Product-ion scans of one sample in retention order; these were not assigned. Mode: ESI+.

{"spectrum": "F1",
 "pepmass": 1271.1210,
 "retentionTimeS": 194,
 "peaks": {"1201.1151": 8, "1124.6281": 7, "1119.7869": 10, "1112.9791": 7, "1077.2670": 11, "1066.0807": 13, "1013.0297": 12, "933.6884": 11, "922.0386": 20, "825.1901": 9, "767.2021": 7, "587.1772": 7, "404.1354": 7, "372.1080": 9, "352.1122": 10, "351.1205": 39, "350.1151": 100, "333.1012": 10, "267.0463": 13, "225.1152": 10, "121.8749": 11, "106.0699": 8}}

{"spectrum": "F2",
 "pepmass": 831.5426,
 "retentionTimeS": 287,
 "peaks": {"656.0353": 5, "565.6119": 5, "564.5533": 5, "555.2590": 6, "535.2126": 5, "479.2106": 5, "441.1016": 5, "431.9356": 5, "429.2682": 5, "428.3448": 5, "428.2726": 31, "427.3145": 17, "427.2666": 100, "427.1842": 8, "425.2473": 11, "419.3639": 5, "411.2397": 5, "400.1772": 5, "328.1531": 6, "296.8734": 6, "269.1859": 5, "233.1126": 7}}

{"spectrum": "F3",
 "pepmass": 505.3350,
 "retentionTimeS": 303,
 "peaks": {"505.3353": 100, "500.1389": 11, "427.1896": 17, "417.1992": 9, "359.1623": 10, "347.4120": 12, "305.0290": 9, "299.1968": 11, "293.0873": 10, "275.1171": 9, "275.0446": 11, "268.1455": 10, "231.0957": 9, "223.1126": 11, "197.9666": 11, "173.1497": 11, "159.0094": 11, "136.9193": 9, "135.0255": 9, "133.9812": 10, "113.9966": 13, "97.9995": 9}}

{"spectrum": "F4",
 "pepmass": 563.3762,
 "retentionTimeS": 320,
 "peaks": {"563.3755": 100, "531.2098": 13, "485.9483": 12, "466.8372": 11, "466.2575": 11, "465.0865": 10, "457.2575": 10, "423.2501": 11, "423.1765": 12, "400.4554": 10, "381.8181": 14, "380.4133": 13, "356.9128": 11, "354.0905": 13, "335.8787": 12, "306.9098": 15, "255.0099": 13, "224.0427": 12, "211.0729": 17, "204.0651": 13, "203.0187": 9, "95.0156": 12}}

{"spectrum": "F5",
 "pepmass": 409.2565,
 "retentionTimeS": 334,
 "peaks": {"409.2543": 100, "407.2393": 23, "337.2008": 15, "335.2131": 10, "290.9069": 12, "281.1277": 13, "277.1093": 10, "275.0516": 10, "258.9299": 17, "244.9287": 15, "221.9179": 17, "204.0798": 15, "188.9621": 12, "159.1149": 13, "159.0773": 15, "135.1227": 11, "131.0000": 18, "124.0374": 10, "119.0845": 9, "110.9735": 13, "105.0713": 14, "81.0926": 14}}

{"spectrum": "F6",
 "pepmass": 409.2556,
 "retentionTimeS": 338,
 "peaks": {"409.2557": 100, "407.2409": 9, "405.0229": 9, "366.0701": 6, "349.2109": 6, "333.2426": 7, "313.8754": 6, "299.1442": 12, "269.1374": 9, "265.1104": 7, "236.9492": 6, "231.0169": 6, "211.0613": 7, "209.0992": 7, "191.0084": 6, "171.0321": 7, "152.0191": 6, "151.9823": 6, "133.0072": 6, "130.9952": 6, "111.0780": 6, "97.9896": 6}}

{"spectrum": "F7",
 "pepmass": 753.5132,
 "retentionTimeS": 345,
 "peaks": {"729.0377": 10, "688.0450": 10, "602.0147": 11, "591.8739": 12, "580.1375": 10, "531.0865": 11, "511.1241": 12, "464.3113": 12, "411.2663": 12, "410.3375": 11, "410.2608": 27, "409.2564": 100, "369.2837": 11, "367.2417": 64, "365.2283": 11, "334.1035": 10, "314.7709": 10, "285.1580": 15, "231.0957": 11, "225.8288": 14, "211.9259": 10, "79.0522": 11}}

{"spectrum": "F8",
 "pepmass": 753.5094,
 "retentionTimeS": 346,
 "peaks": {"751.4552": 8, "697.4105": 8, "568.9882": 8, "563.4068": 8, "410.2629": 14, "409.2560": 100, "397.2800": 8, "383.2222": 8, "379.1897": 8, "367.2448": 28, "365.2344": 10, "288.0624": 7, "261.1512": 8, "253.1851": 8, "226.0470": 7, "213.1446": 7, "160.0364": 8, "143.1171": 9, "136.0717": 10, "131.0773": 7, "129.1048": 8, "104.0509": 7}}

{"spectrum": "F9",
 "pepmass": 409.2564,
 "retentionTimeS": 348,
 "peaks": {"409.2559": 100, "363.2839": 3, "349.1961": 3, "323.2203": 3, "295.1547": 6, "269.1315": 11, "255.1369": 3, "249.0864": 3, "248.0867": 3, "243.0807": 3, "231.0846": 3, "213.1168": 3, "204.1078": 3, "185.1123": 4, "169.0440": 3, "151.0819": 3, "149.1287": 3, "149.0107": 3, "143.0907": 3, "127.1089": 3, "106.1231": 3, "102.9708": 4}}

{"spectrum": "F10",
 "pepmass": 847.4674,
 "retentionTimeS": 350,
 "peaks": {"828.4772": 13, "808.0121": 15, "463.1942": 36, "461.1974": 100, "457.2624": 14, "443.2250": 12, "427.2360": 14, "426.2213": 15, "425.2191": 68, "410.2568": 16, "409.2557": 18, "399.9625": 12, "370.1984": 13, "369.1982": 25, "351.1828": 13, "325.1305": 18, "285.1006": 12, "271.0962": 12, "269.1686": 11, "251.0827": 12, "184.0699": 12, "160.0413": 14}}

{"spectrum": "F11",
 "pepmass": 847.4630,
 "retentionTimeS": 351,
 "peaks": {"680.2822": 17, "465.2669": 17, "463.2575": 15, "463.1924": 47, "462.2013": 29, "461.3081": 18, "461.1981": 100, "426.2293": 19, "425.2247": 80, "410.2672": 18, "409.2555": 22, "369.1948": 28, "352.1839": 26, "351.1842": 23, "325.0602": 15, "313.1296": 14, "303.1052": 14, "270.1479": 14, "255.0895": 18, "251.1080": 21, "230.1478": 18, "101.0694": 16}}

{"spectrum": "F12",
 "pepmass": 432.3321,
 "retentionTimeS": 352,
 "peaks": {"415.2281": 13, "370.3080": 15, "367.1017": 12, "311.1592": 12, "305.1364": 11, "293.2403": 13, "269.1000": 10, "261.1862": 13, "235.0986": 12, "229.0573": 10, "223.0561": 10, "211.1394": 12, "206.9977": 15, "178.9946": 11, "160.0438": 10, "150.1272": 11, "136.9123": 10, "133.0635": 100, "115.0580": 12, "109.0634": 10, "107.0487": 14, "91.0565": 14}}

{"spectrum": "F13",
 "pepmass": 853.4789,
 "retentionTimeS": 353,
 "peaks": {"663.0854": 8, "468.2232": 13, "467.2141": 12, "465.2667": 7, "464.1937": 12, "463.1951": 10, "444.2215": 9, "425.2688": 8, "411.2598": 8, "410.2643": 16, "409.2593": 100, "378.1990": 7, "351.1732": 9, "344.1774": 8, "309.1354": 7, "304.1407": 7, "295.1326": 8, "293.0327": 8, "285.0956": 8, "211.0730": 9, "178.1207": 8, "119.1321": 9}}

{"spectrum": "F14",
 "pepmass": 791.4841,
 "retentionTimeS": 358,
 "peaks": {"561.4969": 4, "502.4977": 3, "411.2637": 6, "410.2589": 12, "409.2556": 100, "408.2380": 3, "407.2415": 22, "406.2267": 3, "405.2798": 3, "405.2252": 17, "388.6538": 3, "382.7317": 3, "365.7167": 3, "351.1828": 3, "339.1986": 3, "327.1744": 3, "327.0090": 3, "311.1347": 4, "237.9939": 4, "229.1356": 3, "211.0528": 3, "195.8410": 3}}

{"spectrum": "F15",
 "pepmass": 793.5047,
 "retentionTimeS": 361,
 "peaks": {"670.3428": 4, "420.3881": 4, "412.9949": 3, "412.8560": 3, "411.8484": 4, "410.2614": 25, "409.2563": 100, "408.2923": 3, "408.2431": 21, "407.2388": 69, "407.1340": 5, "406.2369": 4, "405.3431": 5, "405.2206": 5, "385.9699": 4, "333.2100": 3, "293.1993": 4, "280.9205": 3, "278.9814": 5, "277.2146": 4, "270.1771": 4, "146.0688": 4}}

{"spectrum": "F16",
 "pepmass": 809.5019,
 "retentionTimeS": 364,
 "peaks": {"589.0134": 10, "491.5687": 12, "481.1745": 11, "426.2499": 25, "425.2480": 34, "424.7847": 10, "424.2457": 14, "423.2678": 20, "423.2310": 13, "409.2538": 26, "408.2408": 16, "407.2902": 10, "407.2389": 100, "401.9841": 10, "397.2737": 10, "377.0127": 12, "352.2485": 11, "351.0296": 10, "337.2716": 10, "313.1597": 20, "307.1255": 11, "158.9816": 11}}

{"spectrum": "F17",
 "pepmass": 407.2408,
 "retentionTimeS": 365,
 "peaks": {"407.2415": 100, "366.1883": 11, "359.1358": 8, "341.2336": 8, "333.1739": 8, "331.0764": 9, "314.1962": 9, "290.0798": 11, "278.2251": 9, "275.8825": 8, "259.0574": 9, "247.0858": 9, "239.1484": 8, "225.0854": 8, "222.1604": 8, "188.8389": 9, "187.1028": 8, "173.1157": 8, "166.0183": 10, "164.1131": 8, "99.0789": 9, "87.0591": 8}}

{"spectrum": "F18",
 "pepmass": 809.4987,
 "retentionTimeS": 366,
 "peaks": {"749.3859": 12, "684.1887": 13, "621.1027": 11, "601.0984": 11, "520.5347": 13, "462.1253": 14, "428.1477": 11, "427.2583": 31, "425.2470": 81, "424.2491": 14, "423.2694": 16, "413.0683": 12, "409.2528": 12, "408.2422": 55, "407.2368": 100, "407.1672": 11, "337.1585": 19, "313.1633": 11, "184.0727": 12, "173.1315": 14, "161.0590": 13, "156.0803": 14}}

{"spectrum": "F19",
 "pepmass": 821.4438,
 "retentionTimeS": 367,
 "peaks": {"453.1654": 4, "441.7201": 4, "439.2031": 7, "438.2485": 4, "438.1990": 24, "437.1937": 100, "437.1406": 4, "433.2552": 4, "412.2647": 4, "409.2455": 11, "408.2430": 13, "407.2429": 31, "399.1841": 4, "385.2055": 4, "368.1808": 4, "358.2101": 4, "356.1663": 3, "355.9825": 3, "351.2539": 3, "333.1525": 4, "303.1054": 3, "299.1420": 3}}

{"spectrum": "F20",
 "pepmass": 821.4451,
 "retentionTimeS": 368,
 "peaks": {"816.9487": 2, "710.9509": 2, "639.1253": 2, "517.5590": 2, "496.1770": 2, "439.2090": 5, "438.1971": 28, "437.1934": 100, "409.2572": 6, "408.3266": 3, "408.2457": 14, "407.2409": 31, "406.4128": 2, "405.2252": 2, "385.7790": 2, "366.6755": 3, "364.9190": 3, "271.1519": 2, "247.1391": 2, "233.1066": 2, "121.9430": 3}}

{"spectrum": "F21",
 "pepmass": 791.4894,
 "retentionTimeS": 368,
 "peaks": {"552.0460": 13, "533.4576": 10, "512.9250": 9, "453.1602": 9, "439.2001": 17, "438.1929": 9, "437.1916": 42, "425.2690": 9, "425.2362": 8, "411.2980": 11, "411.2672": 10, "411.1392": 9, "409.2527": 11, "408.2377": 28, "407.2401": 100, "389.2029": 9, "376.2880": 9, "375.2228": 14, "367.1743": 11, "333.0814": 9, "285.1747": 10, "160.0539": 9}}

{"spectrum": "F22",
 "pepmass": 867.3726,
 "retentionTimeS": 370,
 "peaks": {"781.2458": 5, "545.2942": 4, "540.2186": 5, "533.1039": 5, "475.6576": 5, "457.1684": 5, "455.1686": 22, "454.1698": 36, "453.2271": 7, "453.1681": 100, "440.1919": 4, "439.2665": 5, "437.1957": 6, "425.0147": 5, "421.3263": 4, "417.2437": 4, "353.9747": 4, "294.2045": 5, "292.2574": 5, "291.9992": 5, "285.1948": 4, "131.0021": 4}}

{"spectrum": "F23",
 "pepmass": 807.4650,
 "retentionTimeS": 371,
 "peaks": {"553.2372": 3, "459.2661": 4, "439.2019": 7, "438.2731": 3, "438.1964": 31, "437.2855": 5, "437.1928": 100, "435.2759": 4, "432.2372": 4, "425.2539": 3, "408.2339": 4, "407.2340": 4, "395.1999": 4, "393.2632": 12, "391.2379": 5, "372.7486": 3, "295.1633": 3, "293.0258": 4, "245.1243": 3, "211.0701": 4, "184.0725": 4, "119.0864": 4}}

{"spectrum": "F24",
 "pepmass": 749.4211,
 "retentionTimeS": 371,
 "peaks": {"745.3907": 4, "497.2532": 3, "453.1479": 3, "440.2043": 6, "439.2956": 4, "439.2394": 3, "439.2021": 7, "438.2008": 30, "437.1927": 100, "419.2265": 3, "408.2391": 7, "407.2354": 17, "393.2542": 4, "367.2437": 4, "336.1120": 3, "306.8263": 4, "227.0370": 3, "223.1867": 4, "201.9579": 3, "129.1000": 3, "120.0864": 4, "119.0864": 4}}

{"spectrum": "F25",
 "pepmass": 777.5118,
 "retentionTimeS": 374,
 "peaks": {"739.0489": 3, "633.0634": 3, "503.1616": 3, "465.1895": 3, "437.1919": 14, "435.2634": 3, "409.1340": 4, "408.2433": 30, "407.2408": 100, "404.2389": 3, "395.2600": 4, "394.2621": 11, "393.2616": 56, "390.2504": 3, "389.2243": 4, "387.0525": 3, "365.2330": 3, "357.1974": 4, "351.1863": 4, "201.1564": 3, "185.0825": 3, "62.9779": 3}}

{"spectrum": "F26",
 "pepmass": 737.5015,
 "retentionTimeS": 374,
 "peaks": {"737.4993": 100, "735.4329": 22, "685.3148": 13, "437.2480": 11, "437.1898": 13, "407.2437": 39, "403.0691": 13, "393.2597": 18, "390.1717": 13, "387.2035": 11, "371.2020": 18, "370.2558": 12, "370.2002": 28, "369.1956": 51, "367.1722": 17, "357.2035": 16, "357.1606": 14, "353.1597": 11, "351.1862": 35, "348.1383": 11, "255.0893": 13, "154.0947": 14}}

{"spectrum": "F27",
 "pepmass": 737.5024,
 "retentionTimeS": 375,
 "peaks": {"737.5000": 100, "437.1938": 11, "408.2372": 12, "407.2382": 24, "407.1829": 14, "393.2625": 14, "387.2075": 13, "370.1992": 15, "369.1965": 72, "368.1845": 10, "367.1783": 13, "366.2608": 9, "365.2334": 15, "359.2227": 10, "357.2017": 14, "352.1838": 18, "351.3134": 9, "351.1866": 29, "345.0338": 9, "335.2237": 9, "287.1120": 9, "184.1347": 10}}

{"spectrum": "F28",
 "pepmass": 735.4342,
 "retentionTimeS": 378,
 "peaks": {"735.4313": 42, "689.5363": 23, "641.5189": 25, "423.2091": 27, "419.1174": 23, "408.2423": 27, "407.2353": 100, "393.2758": 25, "371.1933": 23, "370.1918": 29, "369.2374": 25, "369.1938": 98, "366.2257": 33, "365.2255": 64, "357.2056": 28, "351.2160": 25, "351.1774": 24, "288.1192": 26, "285.0990": 34, "171.1023": 25, "106.9746": 23, "86.0935": 23}}

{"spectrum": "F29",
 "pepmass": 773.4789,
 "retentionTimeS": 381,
 "peaks": {"679.9141": 18, "636.6050": 17, "587.2499": 18, "503.1620": 16, "477.2458": 16, "409.2451": 27, "408.2430": 32, "407.2846": 16, "407.2393": 100, "407.0622": 16, "395.3090": 16, "393.2599": 16, "391.2438": 27, "390.2359": 26, "389.3008": 16, "389.2288": 97, "330.1656": 17, "293.2245": 18, "256.8514": 22, "223.0265": 17, "147.1232": 17, "130.9998": 17}}

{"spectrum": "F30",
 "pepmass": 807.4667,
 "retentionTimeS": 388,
 "peaks": {"708.3819": 9, "542.2485": 10, "462.2144": 10, "453.1690": 10, "439.1948": 17, "438.1951": 22, "437.2475": 13, "437.1929": 100, "432.2495": 10, "395.2625": 13, "394.2643": 15, "393.3784": 15, "393.3114": 15, "393.2604": 74, "377.1597": 9, "365.2225": 10, "357.7507": 10, "295.1769": 11, "278.2150": 9, "260.0982": 10, "165.0949": 11, "149.1286": 11}}

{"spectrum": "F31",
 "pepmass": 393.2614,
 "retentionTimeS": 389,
 "peaks": {"393.2600": 100, "355.2139": 12, "341.0061": 12, "335.1909": 10, "322.2350": 11, "296.1274": 11, "281.1374": 11, "277.1090": 11, "255.1022": 13, "253.0993": 13, "248.9204": 17, "227.0822": 11, "218.0818": 11, "193.0830": 15, "166.9418": 14, "163.1165": 13, "149.0239": 13, "140.0187": 13, "139.0067": 11, "135.1157": 10, "129.1341": 16, "124.1104": 11}}

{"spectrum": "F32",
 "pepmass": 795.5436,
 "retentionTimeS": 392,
 "peaks": {"795.5399": 100, "685.0964": 9, "673.0012": 10, "522.2589": 9, "469.1680": 10, "460.2208": 9, "437.1857": 10, "427.2715": 9, "425.2874": 24, "423.2714": 18, "409.2447": 14, "408.2437": 20, "407.2361": 48, "407.1748": 9, "397.2358": 9, "390.2198": 9, "389.2302": 13, "389.1503": 19, "377.3064": 9, "353.2606": 9, "335.1869": 12, "169.1008": 9}}

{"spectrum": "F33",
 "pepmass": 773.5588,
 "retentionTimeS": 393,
 "peaks": {"534.1599": 6, "498.7259": 5, "479.1321": 5, "463.1847": 5, "423.0211": 7, "409.2603": 5, "408.2413": 10, "407.2406": 100, "405.2318": 5, "394.2581": 7, "393.2708": 8, "391.2506": 8, "389.2274": 6, "350.1701": 6, "345.2403": 6, "303.0185": 5, "292.2165": 6, "269.1312": 5, "236.9034": 7, "233.1671": 6, "121.0883": 6, "117.0907": 15}}

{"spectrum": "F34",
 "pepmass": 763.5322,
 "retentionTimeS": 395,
 "peaks": {"423.2627": 4, "407.2412": 3, "396.2831": 2, "395.2625": 4, "394.2625": 26, "393.2600": 79, "392.3273": 3, "392.2505": 38, "391.3155": 3, "391.3064": 3, "391.2448": 100, "380.2853": 2, "379.2975": 2, "355.1931": 3, "348.6651": 3, "347.1635": 2, "344.7712": 2, "267.1219": 2, "186.0763": 3, "184.0773": 4, "176.8388": 2, "126.0622": 3}}

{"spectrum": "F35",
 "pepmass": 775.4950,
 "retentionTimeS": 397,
 "peaks": {"617.0658": 2, "543.1005": 3, "443.2875": 3, "427.1564": 3, "423.2010": 3, "409.2474": 4, "408.2431": 33, "407.3283": 4, "407.2402": 100, "392.2429": 5, "391.2449": 10, "390.2292": 5, "389.2288": 7, "379.2394": 3, "348.3757": 2, "335.2123": 2, "292.1451": 4, "269.1390": 6, "234.2368": 3, "175.1379": 3, "162.9158": 3, "117.0861": 3}}

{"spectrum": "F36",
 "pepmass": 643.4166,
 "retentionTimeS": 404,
 "peaks": {"641.3582": 13, "638.1453": 9, "502.1818": 9, "461.3090": 11, "460.2593": 10, "396.2817": 10, "391.2411": 19, "367.1741": 10, "353.1412": 9, "339.2279": 9, "339.0082": 9, "337.2326": 12, "337.0967": 9, "335.2103": 17, "334.2076": 18, "333.2018": 100, "260.1977": 14, "259.1214": 9, "203.0952": 10, "184.0722": 9, "125.1022": 12, "120.0842": 11}}

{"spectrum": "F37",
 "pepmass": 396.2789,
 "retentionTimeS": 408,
 "peaks": {"394.2575": 14, "343.1692": 12, "313.2139": 14, "299.1520": 11, "296.2958": 100, "296.2025": 10, "294.0102": 16, "293.2063": 8, "282.0212": 8, "249.1650": 10, "246.0776": 17, "232.9548": 8, "227.0102": 10, "224.0220": 12, "219.1721": 11, "213.0937": 12, "199.0338": 10, "184.0725": 11, "182.0259": 9, "167.0341": 9, "107.0796": 10, "85.0253": 9}}

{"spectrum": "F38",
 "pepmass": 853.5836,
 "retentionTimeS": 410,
 "peaks": {"853.5931": 100, "757.3506": 19, "594.1775": 23, "557.3873": 18, "519.3394": 20, "518.3728": 18, "518.3218": 76, "469.3746": 18, "436.2758": 19, "420.7305": 18, "396.3883": 21, "392.2516": 21, "391.2388": 37, "339.2845": 50, "292.2165": 19, "276.9333": 20, "269.1292": 18, "242.0744": 21, "189.0901": 24, "187.0184": 19, "118.0884": 23, "117.0882": 20}}

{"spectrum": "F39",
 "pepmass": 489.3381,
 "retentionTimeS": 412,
 "peaks": {"489.3413": 100, "442.1834": 12, "438.1880": 14, "430.2062": 11, "421.1711": 12, "420.1789": 14, "414.0986": 11, "391.2287": 12, "383.1594": 13, "371.1747": 18, "369.1994": 11, "347.1821": 11, "335.0887": 11, "319.2017": 12, "313.2173": 15, "287.2629": 19, "287.0541": 12, "229.1415": 17, "227.9215": 13, "210.0115": 11, "156.0479": 12, "88.0728": 15}}

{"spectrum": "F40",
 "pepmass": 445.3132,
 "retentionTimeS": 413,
 "peaks": {"445.3112": 100, "442.1334": 9, "436.0519": 8, "421.1631": 8, "400.3283": 10, "379.0345": 7, "369.2033": 9, "351.1755": 8, "350.2112": 9, "339.2206": 10, "337.2022": 12, "335.1616": 7, "331.2174": 9, "298.0013": 8, "265.1203": 7, "187.0783": 8, "184.0671": 9, "181.0162": 11, "150.1305": 8, "148.1182": 8, "133.0623": 8, "86.0973": 10}}

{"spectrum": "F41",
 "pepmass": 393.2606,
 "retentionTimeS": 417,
 "peaks": {"393.2613": 100, "391.2472": 35, "355.1798": 10, "354.2326": 9, "352.1704": 10, "331.1304": 12, "319.2265": 13, "318.2153": 17, "317.2133": 10, "281.2004": 14, "256.1030": 10, "245.1397": 12, "223.9921": 12, "210.9747": 11, "195.0405": 13, "166.0925": 12, "149.0267": 10, "135.0462": 10, "121.0620": 25, "118.0906": 11, "98.9740": 9, "96.9220": 10}}

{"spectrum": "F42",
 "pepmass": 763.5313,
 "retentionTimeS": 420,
 "peaks": {"394.2630": 28, "393.2611": 100, "393.1940": 2, "392.2491": 4, "391.2457": 11, "184.0734": 4}}

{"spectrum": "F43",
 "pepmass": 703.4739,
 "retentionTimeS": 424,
 "peaks": {"667.3922": 3, "614.3138": 4, "394.2648": 19, "393.3268": 7, "393.2613": 100, "351.2759": 4, "349.2319": 4, "334.2070": 5, "334.1070": 4, "333.2017": 15, "316.2008": 3, "229.1326": 3, "212.8558": 4, "211.0990": 4, "194.1671": 4, "194.0840": 3, "184.0754": 12, "181.0242": 3, "154.1269": 3, "127.0933": 4, "123.1180": 4, "104.1035": 3}}

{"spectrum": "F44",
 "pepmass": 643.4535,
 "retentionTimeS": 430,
 "peaks": {"540.3567": 3, "423.1559": 3, "369.2374": 4, "364.2543": 3, "362.1896": 3, "351.1876": 3, "350.2419": 9, "349.2347": 69, "321.2411": 4, "319.2164": 13, "318.2717": 3, "318.2126": 16, "317.2701": 6, "317.2086": 100, "284.3492": 3, "279.2205": 3, "270.9977": 3, "237.0226": 3, "218.0991": 3, "199.0782": 3, "184.0723": 7, "143.0146": 3}}

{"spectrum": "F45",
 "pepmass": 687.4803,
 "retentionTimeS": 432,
 "peaks": {"652.3738": 11, "481.3882": 13, "429.1263": 11, "421.2307": 11, "412.2275": 11, "394.2661": 35, "393.3439": 12, "393.2591": 100, "390.2156": 13, "362.2500": 14, "362.2235": 13, "360.1805": 11, "349.2325": 14, "329.1581": 12, "299.1791": 13, "261.0799": 14, "247.1092": 12, "223.0944": 15, "184.0729": 30, "169.0128": 15, "149.1528": 10, "107.9658": 13}}

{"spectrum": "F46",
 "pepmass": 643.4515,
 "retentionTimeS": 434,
 "peaks": {"468.9650": 2, "393.2621": 3, "367.1572": 3, "351.2696": 3, "351.2397": 4, "350.2999": 3, "350.2404": 21, "349.2345": 100, "349.1479": 5, "347.2631": 3, "325.2207": 2, "321.2352": 3, "319.2157": 7, "318.2134": 5, "317.2068": 29, "316.1578": 2, "294.7054": 2, "240.0649": 3, "195.2208": 3, "133.0392": 2, "132.0917": 2, "129.0728": 2}}

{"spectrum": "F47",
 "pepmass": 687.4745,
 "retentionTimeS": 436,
 "peaks": {"560.2395": 7, "521.9679": 6, "437.3102": 6, "396.2735": 9, "395.2676": 8, "394.2674": 25, "393.2596": 100, "389.2320": 7, "384.1053": 7, "371.1628": 7, "365.2034": 6, "363.3746": 7, "361.2368": 6, "359.2259": 6, "359.1958": 8, "349.2310": 8, "349.0029": 8, "343.2227": 6, "339.1873": 6, "337.1914": 8, "261.2195": 6, "184.0754": 11}}

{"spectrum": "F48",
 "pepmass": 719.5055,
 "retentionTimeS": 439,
 "peaks": {"717.4497": 8, "445.2362": 6, "425.2489": 6, "423.1482": 6, "420.1929": 5, "396.2802": 11, "395.2755": 33, "394.2623": 54, "393.2625": 100, "391.2472": 7, "379.0269": 6, "351.2649": 6, "350.2309": 24, "349.7985": 5, "349.2344": 49, "339.2073": 8, "329.9923": 6, "280.0186": 5, "264.8486": 7, "191.9218": 6, "184.0734": 10, "149.0924": 6}}

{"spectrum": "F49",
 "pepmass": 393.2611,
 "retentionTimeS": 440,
 "peaks": {"393.2616": 100, "357.3861": 13, "355.0001": 14, "353.1807": 14, "337.2463": 12, "336.2031": 13, "330.1293": 14, "325.0384": 12, "311.8257": 13, "302.0020": 16, "285.1074": 11, "240.7649": 14, "217.0290": 12, "187.0620": 13, "184.0752": 12, "175.0696": 17, "150.0209": 16, "149.0223": 14, "145.1047": 12, "130.0686": 13, "107.0816": 14, "91.9521": 10}}

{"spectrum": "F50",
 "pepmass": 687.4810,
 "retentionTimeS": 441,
 "peaks": {"548.2828": 9, "396.2774": 20, "395.3360": 11, "395.2745": 57, "394.3251": 8, "394.2628": 46, "393.2612": 100, "391.2399": 11, "378.0056": 8, "373.2400": 9, "361.2325": 9, "354.7080": 10, "350.2455": 11, "349.2341": 28, "316.3209": 8, "277.0624": 8, "269.1359": 10, "221.1167": 20, "220.0381": 9, "185.0798": 8, "184.0721": 39, "159.0645": 8}}

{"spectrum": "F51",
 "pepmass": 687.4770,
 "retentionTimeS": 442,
 "peaks": {"685.3276": 12, "684.4442": 15, "592.2483": 16, "501.3082": 12, "397.3941": 14, "395.2721": 80, "394.2643": 22, "394.0369": 15, "393.2600": 100, "365.2248": 18, "363.1890": 14, "349.2341": 58, "345.2068": 14, "316.9255": 14, "251.1770": 13, "246.8107": 14, "211.9604": 16, "203.0101": 21, "186.0762": 12, "184.0712": 70, "181.0374": 13, "139.0346": 18}}

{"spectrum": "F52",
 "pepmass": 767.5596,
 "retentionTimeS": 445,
 "peaks": {"764.4733": 10, "719.0079": 7, "649.3162": 8, "627.5287": 7, "526.2913": 8, "463.1507": 8, "406.0838": 8, "397.2317": 8, "396.2790": 43, "396.1667": 7, "395.3639": 9, "395.2776": 100, "393.2580": 25, "349.2332": 8, "291.2234": 9, "255.1337": 7, "247.0919": 9, "241.0332": 10, "184.0736": 8, "167.0289": 10, "164.9365": 9, "77.8935": 7}}

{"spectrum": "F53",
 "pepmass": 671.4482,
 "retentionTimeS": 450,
 "peaks": {"644.3823": 5, "489.3359": 5, "470.1892": 5, "395.2723": 9, "349.2744": 6, "349.2308": 16, "349.1369": 5, "348.2248": 28, "347.3098": 6, "347.2592": 13, "347.2191": 100, "345.2292": 6, "341.2079": 6, "317.2515": 5, "317.2019": 6, "314.1680": 5, "313.0064": 5, "284.1718": 6, "224.8830": 5, "184.0722": 19, "146.9833": 6, "104.1096": 6}}

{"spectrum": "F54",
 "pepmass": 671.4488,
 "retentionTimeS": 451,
 "peaks": {"616.1822": 7, "611.3019": 7, "549.2979": 7, "487.2725": 7, "373.2332": 6, "362.1480": 6, "355.2997": 7, "351.2487": 6, "351.1974": 7, "350.2370": 12, "350.1365": 7, "349.2250": 9, "348.2193": 31, "347.2205": 100, "341.3105": 9, "319.2301": 9, "263.2784": 7, "258.1175": 7, "233.0730": 6, "185.1176": 8, "184.0721": 23, "155.0091": 7}}

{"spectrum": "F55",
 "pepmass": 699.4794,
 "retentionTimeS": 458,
 "peaks": {"638.3460": 5, "439.3360": 14, "379.1736": 5, "377.2572": 11, "376.2993": 5, "376.2567": 22, "375.2495": 100, "348.2229": 31, "347.2171": 85, "344.3101": 5, "341.3087": 6, "321.0618": 4, "318.7969": 5, "291.2217": 5, "264.2599": 5, "233.0760": 5, "184.0703": 18, "148.8763": 4, "138.1080": 4, "86.0935": 5, "81.0333": 4, "73.9123": 4}}

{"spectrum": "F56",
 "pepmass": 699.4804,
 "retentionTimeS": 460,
 "peaks": {"463.3328": 4, "440.3459": 4, "439.3394": 6, "395.1508": 3, "378.2725": 3, "377.2441": 3, "376.2525": 14, "375.2484": 38, "375.2051": 4, "351.2461": 3, "348.2239": 16, "347.2189": 100, "346.2754": 3, "345.2335": 3, "341.8214": 3, "327.2175": 3, "233.0215": 3, "177.1087": 3, "137.1307": 3, "123.0540": 3, "111.1158": 3, "109.0987": 3}}

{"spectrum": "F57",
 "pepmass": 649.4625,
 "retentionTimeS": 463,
 "peaks": {"461.9453": 8, "386.1184": 11, "361.1880": 9, "350.3078": 7, "348.2227": 18, "347.2184": 100, "341.3009": 10, "340.2941": 8, "337.2755": 10, "335.1688": 7, "328.2574": 8, "324.1538": 9, "323.2584": 12, "321.2328": 9, "267.2640": 8, "207.1521": 8, "192.0318": 9, "185.0771": 11, "184.0696": 23, "179.1275": 8, "128.1285": 9, "104.1035": 8}}

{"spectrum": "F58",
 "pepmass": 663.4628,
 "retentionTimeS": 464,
 "peaks": {"663.4646": 54, "661.3466": 10, "602.0392": 11, "399.2117": 11, "369.2362": 10, "366.3002": 40, "365.3026": 14, "354.2112": 11, "345.3034": 11, "343.2269": 12, "334.2357": 10, "333.2357": 10, "333.1849": 12, "325.2358": 10, "320.2348": 19, "319.2218": 25, "230.1418": 12, "218.1434": 10, "198.8738": 13, "184.0727": 100, "141.0154": 10, "140.0681": 10}}

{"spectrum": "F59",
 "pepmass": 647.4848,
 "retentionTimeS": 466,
 "peaks": {"458.2786": 2, "433.0230": 2, "355.2129": 2, "352.2509": 3, "351.2480": 6, "347.2191": 6, "334.2379": 2, "323.2580": 6, "322.2494": 6, "321.2395": 54, "320.2277": 28, "319.2245": 100, "318.9924": 2, "318.7652": 3, "317.1655": 3, "309.1254": 2, "295.1498": 2, "248.2528": 3, "212.1285": 3, "208.0011": 2, "196.8633": 2, "184.0755": 3}}

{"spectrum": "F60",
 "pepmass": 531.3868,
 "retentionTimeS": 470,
 "peaks": {"531.3837": 100, "511.3410": 9, "506.2698": 12, "496.0835": 10, "425.2071": 9, "388.1913": 10, "387.2988": 11, "371.2340": 9, "369.1229": 9, "316.2642": 10, "313.2208": 11, "312.2646": 11, "308.1473": 9, "305.2057": 10, "291.1877": 11, "283.1271": 11, "267.8069": 12, "256.1126": 10, "164.9238": 13, "157.0975": 13, "119.0690": 14, "80.9475": 13}}

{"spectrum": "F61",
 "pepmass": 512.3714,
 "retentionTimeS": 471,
 "peaks": {"385.2304": 10, "369.2466": 9, "367.2424": 9, "367.2133": 9, "357.7355": 9, "349.7379": 10, "349.2425": 9, "348.7443": 39, "348.2418": 100, "330.2130": 9, "320.7127": 8, "311.2517": 9, "311.1931": 12, "230.1337": 38, "226.2678": 9, "224.0575": 9, "215.0946": 9, "214.1394": 9, "193.1158": 12, "149.1286": 9, "133.0898": 8, "95.0873": 9}}

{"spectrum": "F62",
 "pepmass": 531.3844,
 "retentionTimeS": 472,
 "peaks": {"531.3839": 100, "529.4014": 9, "485.3567": 8, "469.3615": 9, "436.6703": 13, "368.2373": 13, "338.3275": 9, "337.2717": 10, "326.1609": 8, "237.2154": 11, "232.7483": 11, "204.0736": 10, "203.9855": 9, "203.1035": 9, "194.0036": 12, "187.9874": 13, "187.1407": 8, "185.1257": 11, "143.0146": 9, "125.0910": 10, "122.9811": 12, "121.1036": 16}}

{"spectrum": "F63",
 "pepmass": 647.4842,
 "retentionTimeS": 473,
 "peaks": {"645.4668": 4, "586.3148": 3, "533.3369": 4, "352.2538": 5, "351.2516": 23, "348.7429": 4, "347.2558": 4, "329.2122": 4, "324.1606": 4, "322.2412": 13, "321.2376": 54, "320.2279": 22, "320.1752": 4, "319.2256": 100, "317.2132": 8, "307.0419": 4, "256.7522": 4, "229.1112": 4, "184.0718": 25, "164.9390": 4, "151.0769": 4, "116.9957": 4}}

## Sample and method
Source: Mus musculus
Acquired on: maXis
Study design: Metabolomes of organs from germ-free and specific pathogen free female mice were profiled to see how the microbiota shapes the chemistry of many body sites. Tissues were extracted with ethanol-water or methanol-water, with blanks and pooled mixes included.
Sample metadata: method: extraction ethanol-water (9:1); C18 positive ESI; extract: ethanol-water (9:1); genotype: specific pathogen free; health: healthy; sex: female
Study: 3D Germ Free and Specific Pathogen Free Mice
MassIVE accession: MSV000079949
